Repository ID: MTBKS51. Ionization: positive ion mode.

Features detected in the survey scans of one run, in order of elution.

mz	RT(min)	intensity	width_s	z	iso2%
560.520	15.71	1.2e2	8	-	-
512.420	15.71	1.1e2	5	-	-
554.568	15.71	1.1e2	6	-	-
455.395	15.71	8.3e1	3	-	-
547.501	15.71	8.3e1	11	-	-
527.428	15.71	6.9e1	5	-	-
425.377	15.71	5.9e1	8	-	-
686.664	15.71	5.1e1	6	-	-
712.637	15.71	3.6e1	4	-	-
521.487	15.72	1.0e2	11	-	-
518.467	15.72	9.4e1	9	-	-
539.530	15.72	9.2e1	14	-	-
618.590	15.72	8.1e1	3	-	-
451.397	15.72	7.3e1	6	-	-
638.657	15.72	5.8e1	3	-	-
407.333	15.72	4.4e1	6	-	-
406.340	15.72	3.6e1	8	-	-
485.490	15.72	3.5e1	4	-	-
478.432	15.73	7.8e1	12	-	-
610.624	15.73	7.4e1	8	-	-
599.510	15.73	7.2e1	7	-	-
146.984	15.73	5.8e1	39	-	-
494.812	15.73	4.0e1	5	-	-
445.328	15.74	1.2e2	19	-	-
523.505	15.74	1.0e2	4	-	-
558.506	15.74	9.1e1	4	-	-
616.580	15.74	8.3e1	11	1	-
384.350	15.74	6.4e1	14	-	-
554.457	15.74	6.1e1	5	-	-
688.669	15.74	4.6e1	8	-	-
659.631	15.74	3.4e1	3	-	-
500.519	15.74	3.4e1	9	-	-
639.646	15.74	3.3e1	3	-	-
470.466	15.75	8.0e1	9	-	-
497.478	15.75	7.9e1	5	-	-
716.571	15.75	4.9e1	4	-	-
291.255	15.75	4.2e1	6	-	-
834.636	15.75	3.4e1	6	-	-
544.485	15.75	1.0e2	36	-	-
530.456	15.75	9.4e1	10	-	-
487.380	15.75	8.9e1	14	-	-
421.352	15.75	7.2e1	7	-	-
515.422	15.75	7.0e1	5	-	-
557.470	15.75	6.9e1	18	-	-
658.639	15.75	4.5e1	10	-	-
533.356	15.75	3.9e1	4	-	-
466.422	15.76	1.0e2	5	-	-
618.599	15.76	9.4e1	4	-	-
630.591	15.76	8.9e1	6	-	-
582.588	15.76	8.5e1	5	-	-
186.982	15.76	8.4e1	29	-	-
335.283	15.76	7.9e1	4	-	-
481.444	15.76	7.7e1	6	-	-
462.400	15.76	7.0e1	17	-	-
633.607	15.76	6.1e1	5	-	-
690.680	15.76	4.2e1	5	-	-
245.882	15.76	4.2e1	6	-	-
420.356	15.76	3.7e1	4	-	-
498.504	15.77	9.9e1	49	1	-
476.421	15.77	6.6e1	4	-	-
486.501	15.77	3.6e1	12	-	-
745.587	15.77	3.6e1	6	-	-
591.556	15.78	9.4e1	6	-	-
479.430	15.78	8.8e1	20	-	-
141.984	15.78	7.7e1	4	-	-
473.367	15.78	7.6e1	3	-	-
501.406	15.78	7.2e1	13	-	-
499.407	15.78	6.6e1	6	-	-
568.459	15.78	5.5e1	4	-	-
619.439	15.78	5.1e1	6	-	-
672.637	15.78	5.0e1	6	-	-
336.301	15.78	3.6e1	5	-	-
684.210	15.78	3.6e1	11	-	-
556.467	15.79	1.2e2	7	-	-
445.323	15.79	1.1e2	7	-	-
612.529	15.79	9.1e1	3	-	-
504.452	15.79	8.5e1	11	-	-
379.308	15.79	7.4e1	22	-	-
439.388	15.79	6.9e1	8	-	-
674.656	15.79	6.6e1	4	-	-
408.364	15.79	6.5e1	15	-	-
613.526	15.79	6.2e1	3	-	-
660.640	15.79	5.9e1	6	-	-
555.458	15.79	5.8e1	10	-	-
641.537	15.79	5.4e1	4	-	-
703.556	15.79	5.1e1	6	-	-
434.365	15.79	5.0e1	10	-	-
512.409	15.80	9.3e1	6	-	-
582.597	15.80	8.5e1	8	-	-
447.364	15.80	8.1e1	15	-	-
273.169	15.80	5.1e1	20	-	-
640.557	15.80	4.9e1	4	-	-
596.503	15.80	4.6e1	6	-	-
460.387	15.80	4.4e1	5	-	-
684.568	15.80	4.2e1	4	-	-
353.290	15.80	3.9e1	16	-	-
494.468	15.80	1.2e2	4	-	-
636.639	15.80	1.0e2	14	-	-
505.446	15.80	8.1e1	17	-	-
477.416	15.80	7.6e1	2	-	-
